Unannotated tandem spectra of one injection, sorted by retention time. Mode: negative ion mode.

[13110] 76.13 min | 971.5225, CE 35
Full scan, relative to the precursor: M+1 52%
522.565:49 580.043:49 607.668:66 611.595:44 864.311:45 907.176:76 925.340:999 926.674:277 927.557:95 935.466:61 941.549:77 947.655:53 953.120:242 953.777:76

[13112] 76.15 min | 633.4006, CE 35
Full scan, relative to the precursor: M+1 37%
409.428:146 423.300:48 437.411:357 455.492:95 457.516:828 479.676:49 497.374:107 499.551:59 515.328:81 527.528:78 553.539:43 557.617:45 568.351:68 570.348:50 573.369:181 589.399:67 597.584:45 615.467:999

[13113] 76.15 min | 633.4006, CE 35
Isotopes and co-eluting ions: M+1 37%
426.499:68 437.413:304 438.503:117 441.438:68 457.500:999 458.511:441 469.797:71 484.403:50 497.388:54 499.483:117 500.661:78 527.687:71 553.523:54 557.564:83 558.404:159 573.538:125 574.483:103 590.534:98 598.627:67 604.793:66 615.435:629 616.425:320

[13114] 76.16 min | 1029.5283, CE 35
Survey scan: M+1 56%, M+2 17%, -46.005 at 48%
617.514:296 657.210:216 658.311:398 659.414:348 683.719:392 712.602:351 727.758:300 750.562:505 767.775:240 770.220:383 771.681:356 805.375:188 860.449:240 940.364:537 966.395:313 983.776:207 985.668:999 986.604:185 993.574:425 1002.041:229 1010.641:298 1011.827:458

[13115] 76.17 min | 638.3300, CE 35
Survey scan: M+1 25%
279.225:131 476.320:999 548.366:43

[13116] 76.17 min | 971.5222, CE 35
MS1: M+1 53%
611.355:40 641.857:51 893.697:139 905.002:40 906.890:88 925.365:999 926.713:147 929.334:68 947.006:50 952.656:106 953.575:81

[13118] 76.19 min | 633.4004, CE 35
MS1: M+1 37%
409.498:154 410.402:46 425.403:104 426.394:62 437.473:496 438.475:188 455.252:131 457.430:999 458.500:306 469.419:61 479.446:53 497.559:107 499.405:133 527.473:103 557.523:186 573.556:156 597.520:66 615.470:752 616.564:286

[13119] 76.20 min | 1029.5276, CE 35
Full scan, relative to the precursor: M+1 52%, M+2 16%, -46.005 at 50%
407.317:458 472.245:155 475.198:232 611.466:219 635.743:157 670.513:365 681.825:435 688.690:416 719.443:211 774.782:279 777.956:253 797.514:164 882.550:406 955.577:168 985.061:593 992.442:570 997.645:322 999.003:400 1007.610:232 1011.036:547 1011.740:999 1012.673:515

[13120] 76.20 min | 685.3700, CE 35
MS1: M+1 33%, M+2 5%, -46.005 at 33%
397.240:108 639.317:999 641.467:41

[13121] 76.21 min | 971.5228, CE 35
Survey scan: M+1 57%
578.910:60 624.687:57 696.732:42 712.572:56 818.075:61 893.608:58 924.683:81 925.358:999 927.407:103 934.316:67 953.407:105

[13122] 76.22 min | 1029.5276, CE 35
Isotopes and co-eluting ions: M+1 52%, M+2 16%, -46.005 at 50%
291.337:522 555.487:396 568.692:585 617.636:314 631.652:415 688.454:290 714.576:967 746.830:999 787.366:529 813.563:315 840.648:249 875.662:259 951.302:743 968.948:888 970.646:801 980.816:307 986.456:726 998.656:739 999.518:888 1000.580:291 1011.706:393 1012.465:356

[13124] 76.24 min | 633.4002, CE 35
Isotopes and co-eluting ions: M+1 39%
376.309:41 409.497:203 425.452:76 437.357:478 438.446:187 455.404:138 457.328:999 458.330:330 497.389:96 498.878:59 499.610:73 515.366:44 516.504:87 557.511:182 558.578:69 573.535:177 574.486:43 615.450:569 616.487:301

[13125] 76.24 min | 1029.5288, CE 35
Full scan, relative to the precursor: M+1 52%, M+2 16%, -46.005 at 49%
396.999:73 637.412:89 658.103:111 680.585:45 687.562:310 691.585:73 767.739:90 791.137:116 810.487:57 877.334:214 945.084:67 985.721:185 987.704:426 999.090:415 1010.139:185 1011.255:999 1011.918:408

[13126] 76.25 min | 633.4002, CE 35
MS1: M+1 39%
408.504:58 409.334:80 410.385:109 437.407:215 456.222:138 457.462:253 458.430:933 459.372:313 468.379:49 470.668:55 498.506:84 500.486:46 516.525:41 528.469:93 554.551:71 555.584:49 558.363:185 559.313:65 574.358:209 575.545:43 616.425:999 617.554:294

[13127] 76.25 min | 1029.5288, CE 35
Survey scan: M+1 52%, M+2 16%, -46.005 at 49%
352.360:94 438.698:77 509.984:140 633.574:209 648.375:242 663.554:242 701.369:81 714.540:77 752.787:79 801.770:360 805.368:79 874.444:77 880.604:255 900.322:111 940.271:117 968.271:509 970.490:106 984.729:200 986.562:463 1000.654:440 1011.718:243 1012.440:999

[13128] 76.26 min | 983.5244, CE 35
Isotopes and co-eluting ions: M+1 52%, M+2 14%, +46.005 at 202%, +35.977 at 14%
465.368:76 479.388:118 497.485:82 499.387:229 539.580:43 567.509:447 595.679:61 639.367:145 657.467:252 775.576:143 793.353:67 819.761:61 821.483:51 837.615:236 921.485:165 923.375:44 937.633:47 938.848:84 939.724:49 954.469:43 964.574:91 965.559:999

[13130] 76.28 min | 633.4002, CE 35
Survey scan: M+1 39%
407.456:58 409.680:69 410.500:146 427.910:78 437.497:335 439.276:390 457.397:169 458.389:999 459.473:632 481.409:78 498.671:193 499.745:160 515.382:90 516.263:59 531.743:62 537.672:66 554.469:79 558.366:225 574.277:163 591.137:139 616.368:922 617.408:856

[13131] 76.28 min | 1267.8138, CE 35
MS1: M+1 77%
633.472:999 741.748:156 777.480:98 824.264:76 906.907:70 942.507:69 957.388:210 1007.171:111 1034.644:86 1104.622:54 1106.399:126 1107.091:610 1134.152:70 1180.500:148 1205.554:148 1223.312:185 1224.124:97 1226.125:86 1230.120:270 1231.702:78 1234.500:86 1252.565:259

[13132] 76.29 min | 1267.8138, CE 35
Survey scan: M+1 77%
633.440:999

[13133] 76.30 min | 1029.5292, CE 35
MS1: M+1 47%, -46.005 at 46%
476.556:233 611.343:478 663.138:383 687.488:811 723.662:415 794.653:849 840.564:999 850.575:132 860.787:208 913.559:279 948.496:782 985.833:843 986.625:489 994.405:684 998.853:215 1000.568:191 1008.213:313 1012.277:409

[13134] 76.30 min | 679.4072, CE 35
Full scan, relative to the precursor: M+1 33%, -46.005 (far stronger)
241.191:122 334.874:104 368.174:262 374.409:151 397.330:148 398.204:157 422.352:223 464.377:98 475.979:217 477.519:294 481.195:115 525.449:192 542.114:107 571.542:138 603.590:93 617.412:131 618.633:102 633.013:206 635.452:999 646.904:103 661.179:776 661.891:187

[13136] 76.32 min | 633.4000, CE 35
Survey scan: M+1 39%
343.167:66 408.700:69 437.753:428 439.525:197 458.465:999 459.423:251 470.196:95 498.534:64 499.399:74 500.505:101 501.486:55 508.436:53 528.550:54 529.603:58 558.503:139 559.568:55 574.508:227 575.457:68 607.498:61 615.831:61 616.496:595 617.557:258

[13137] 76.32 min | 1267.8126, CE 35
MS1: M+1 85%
515.813:40 632.427:70 633.466:999 672.757:49 1222.721:69 1245.478:66 1248.644:54

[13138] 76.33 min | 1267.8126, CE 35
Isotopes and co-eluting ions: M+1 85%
633.437:999

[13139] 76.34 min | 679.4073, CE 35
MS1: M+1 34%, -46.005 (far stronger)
290.247:97 367.238:210 391.001:191 415.730:110 467.219:241 471.651:252 476.582:507 488.500:150 557.475:190 579.479:94 593.488:117 604.527:97 605.445:165 620.583:108 634.457:235 635.490:602 642.981:159 647.355:121 649.483:999 659.304:218 661.258:977 669.905:215

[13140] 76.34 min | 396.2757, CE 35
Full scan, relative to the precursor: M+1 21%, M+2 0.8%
352.311:999

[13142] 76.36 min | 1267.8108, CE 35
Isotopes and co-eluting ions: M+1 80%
633.444:999 1064.239:72 1106.184:56 1232.536:76

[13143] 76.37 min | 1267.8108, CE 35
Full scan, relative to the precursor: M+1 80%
633.481:999

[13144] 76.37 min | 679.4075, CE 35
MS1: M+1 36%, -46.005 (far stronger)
294.306:175 298.285:119 335.320:86 397.160:150 455.909:89 461.506:114 476.351:267 477.526:120 486.450:98 503.290:156 519.191:219 522.050:100 523.905:196 551.242:297 561.572:336 593.579:425 618.397:734 619.548:120 620.559:91 635.093:999 635.723:90 661.358:827

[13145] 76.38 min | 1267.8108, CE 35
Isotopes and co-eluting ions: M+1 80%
633.495:979 634.522:999 941.667:63 1196.728:50 1247.556:49 1252.089:70

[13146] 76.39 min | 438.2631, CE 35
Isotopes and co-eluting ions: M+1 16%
241.203:999

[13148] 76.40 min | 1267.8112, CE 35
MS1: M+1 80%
633.504:733 634.514:999 1225.067:40

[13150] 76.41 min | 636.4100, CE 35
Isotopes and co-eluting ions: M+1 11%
437.385:93 438.503:103 439.478:341 456.469:51 457.410:225 458.340:441 459.440:999 471.153:41 481.526:59 499.655:130 500.369:86 501.492:182 507.534:43 529.590:97 559.428:137 574.842:47 575.536:150 599.624:47 600.547:41 615.348:58 617.357:855 618.537:205

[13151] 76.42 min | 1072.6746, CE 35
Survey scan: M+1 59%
631.457:240 633.483:734 636.464:721 684.001:305 717.586:254 724.635:432 748.415:294 803.237:495 825.589:322 875.480:539 900.255:173 910.612:886 918.346:360 925.798:220 943.528:348 958.233:394 1000.370:273 1010.965:451 1038.284:524 1042.746:370 1054.187:999 1054.889:612

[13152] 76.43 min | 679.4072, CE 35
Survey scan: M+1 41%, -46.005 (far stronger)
260.024:328 334.286:316 337.315:634 453.531:184 454.235:190 465.391:139 486.286:232 517.427:256 518.542:381 549.392:216 550.464:519 586.214:286 590.377:201 591.647:137 607.327:414 619.763:678 636.301:383 640.990:617 644.413:158 650.822:173 662.619:999 663.383:405

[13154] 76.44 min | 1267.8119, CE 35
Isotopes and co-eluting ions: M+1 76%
632.854:44 633.460:831 634.551:999 635.593:49 942.542:50 985.647:58 1158.499:92 1195.587:41 1205.508:49 1207.207:53 1226.875:104 1244.920:76 1251.553:57

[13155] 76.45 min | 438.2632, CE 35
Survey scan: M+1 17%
241.198:999

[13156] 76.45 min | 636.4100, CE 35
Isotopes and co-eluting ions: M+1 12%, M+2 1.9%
409.659:91 410.483:109 411.502:92 438.414:130 439.364:204 440.440:114 442.380:143 457.442:111 458.387:429 459.497:481 460.455:999 471.788:168 498.456:104 500.563:104 501.674:106 518.616:91 560.469:120 575.437:126 576.540:177 592.620:173 617.429:306 618.498:720

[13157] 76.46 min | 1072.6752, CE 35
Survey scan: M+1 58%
397.024:93 437.366:138 637.677:221 663.349:138 677.322:212 686.657:98 706.610:217 859.823:431 889.558:100 912.613:233 915.674:582 938.660:513 972.712:254 990.761:78 1013.538:130 1024.766:293 1027.698:480 1028.655:246 1036.300:194 1041.946:567 1042.707:999 1058.226:274

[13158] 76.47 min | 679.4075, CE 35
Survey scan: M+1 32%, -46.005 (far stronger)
343.192:370 350.185:116 353.417:178 357.413:178 387.438:680 389.148:398 398.221:244 416.415:357 468.250:367 513.526:708 515.202:697 518.493:999 546.605:491 551.640:312 595.494:188 607.427:260 633.556:116 637.354:378 644.631:428 649.802:662 659.691:198 662.395:886

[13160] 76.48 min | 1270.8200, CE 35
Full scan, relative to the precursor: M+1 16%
633.500:679 634.495:999 635.546:656

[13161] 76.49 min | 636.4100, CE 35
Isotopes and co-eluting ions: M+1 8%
408.178:52 411.374:75 427.492:83 438.445:213 439.412:377 440.380:150 457.269:302 458.343:560 459.418:999 460.411:202 471.539:54 492.060:81 499.451:149 500.858:78 516.149:47 529.472:123 555.431:66 559.526:166 575.398:94 577.521:58 617.464:943 618.582:346

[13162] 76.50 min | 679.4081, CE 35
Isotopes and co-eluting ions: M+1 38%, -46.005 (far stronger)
284.232:138 286.342:523 289.188:445 309.310:342 356.933:137 431.297:166 443.456:760 466.900:223 511.171:372 549.509:262 574.428:835 588.950:167 592.666:518 599.236:256 620.621:658 627.446:159 630.141:485 635.115:122 636.435:999 637.485:485 638.377:931 661.637:780

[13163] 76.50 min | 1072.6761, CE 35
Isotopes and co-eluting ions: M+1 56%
399.800:311 404.202:207 413.480:79 501.398:298 526.409:364 569.570:319 585.688:151 633.853:571 634.490:485 635.886:451 686.212:278 756.571:90 926.720:749 944.255:117 1028.731:165 1041.007:332 1042.835:754 1043.612:165 1054.708:999

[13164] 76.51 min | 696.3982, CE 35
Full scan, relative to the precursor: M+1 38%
633.467:999

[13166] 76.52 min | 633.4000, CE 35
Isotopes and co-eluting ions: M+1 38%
409.419:167 425.450:101 437.405:520 453.886:66 455.415:100 457.542:999 497.678:140 499.586:165 525.514:40 527.628:41 557.541:122 573.495:234 615.409:760

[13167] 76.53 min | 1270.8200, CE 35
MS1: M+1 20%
633.467:634 634.486:999 635.457:852 1226.248:46 1227.059:40 1252.623:74

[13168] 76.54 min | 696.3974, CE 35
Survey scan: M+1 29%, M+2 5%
633.537:999

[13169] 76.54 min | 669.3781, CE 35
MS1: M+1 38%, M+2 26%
276.152:223 318.196:304 384.165:208 468.706:187 489.575:321 536.653:228 550.373:356 555.231:373 564.417:253 576.555:496 581.608:201 586.724:599 597.239:212 607.396:635 621.633:347 623.041:218 624.621:406 625.469:790 639.888:195 650.750:999 651.544:635 655.126:263

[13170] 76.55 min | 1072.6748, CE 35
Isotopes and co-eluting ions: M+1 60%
471.528:291 560.347:226 633.340:112 635.553:146 671.092:60 688.384:146 725.629:184 764.546:115 814.791:92 874.359:156 893.774:60 904.396:234 912.961:282 916.488:106 977.743:129 1028.925:342 1029.942:215 1042.766:93 1043.543:152 1054.479:82 1055.687:999 1056.609:145

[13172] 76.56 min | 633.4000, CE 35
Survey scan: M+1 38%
409.468:302 423.281:106 425.298:138 433.198:45 437.458:864 455.375:200 457.518:999 499.572:223 500.426:49 507.558:54 515.320:55 525.862:74 527.484:186 553.455:119 557.551:136 573.490:195 613.442:47 615.499:815

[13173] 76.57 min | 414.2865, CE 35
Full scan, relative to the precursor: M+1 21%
370.315:999

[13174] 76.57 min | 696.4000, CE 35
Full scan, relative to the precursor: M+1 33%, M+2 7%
633.551:999

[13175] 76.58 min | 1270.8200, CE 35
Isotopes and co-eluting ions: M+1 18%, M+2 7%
633.572:570 634.477:999 636.057:162 811.295:91 1052.744:51 1112.370:141 1206.336:176 1226.906:118 1248.374:201 1252.636:156

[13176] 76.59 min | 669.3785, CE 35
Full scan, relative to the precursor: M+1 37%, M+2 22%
211.258:54 215.005:87 261.281:61 279.241:78 355.385:116 356.332:103 422.445:56 429.408:117 495.336:107 553.144:54 581.637:74 594.145:53 601.568:53 609.318:247 624.305:173 625.503:999 633.360:109 638.889:127 639.662:123 648.421:55 650.361:282 651.484:152

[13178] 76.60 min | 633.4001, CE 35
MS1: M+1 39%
375.288:47 425.351:98 437.509:358 455.436:139 457.443:999 458.065:43 467.548:66 469.323:95 499.488:127 535.525:54 557.543:112 573.416:99 614.875:58 615.563:448

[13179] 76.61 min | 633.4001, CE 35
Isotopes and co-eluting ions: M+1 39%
425.468:81 426.322:78 437.369:549 438.510:178 440.514:54 455.372:189 456.292:98 457.421:999 458.393:721 467.729:46 468.546:65 499.454:64 500.402:149 516.513:52 527.468:108 553.703:73 557.671:98 573.480:123 574.516:104 615.404:924 616.409:620

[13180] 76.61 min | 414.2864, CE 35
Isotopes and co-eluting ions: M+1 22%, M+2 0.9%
370.294:999

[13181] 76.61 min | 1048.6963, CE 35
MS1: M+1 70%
527.031:85 572.503:145 673.506:54 707.070:425 812.885:217 847.549:126 862.367:134 882.212:221 948.672:187 1002.310:100 1004.976:240 1008.896:75 1016.354:49 1026.869:319 1030.662:999 1031.744:105 1033.864:250

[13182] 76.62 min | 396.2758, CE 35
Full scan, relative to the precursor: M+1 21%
352.304:999

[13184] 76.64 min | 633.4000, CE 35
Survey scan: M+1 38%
409.474:162 425.497:81 437.330:409 438.436:190 455.496:191 457.359:999 458.504:685 480.488:44 499.461:107 507.519:52 515.456:53 526.583:68 527.667:46 539.428:49 557.805:64 573.579:83 574.474:46 615.460:531 616.372:164

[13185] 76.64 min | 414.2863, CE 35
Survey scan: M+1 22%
370.322:999

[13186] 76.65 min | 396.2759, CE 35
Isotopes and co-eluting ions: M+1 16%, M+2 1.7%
352.337:999

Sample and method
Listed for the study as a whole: food metagenome, blank sample
Mass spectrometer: LTQ-FT (Thermo Fisher Scientific)
Sample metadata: organism: food metagenome; food: Natto
Data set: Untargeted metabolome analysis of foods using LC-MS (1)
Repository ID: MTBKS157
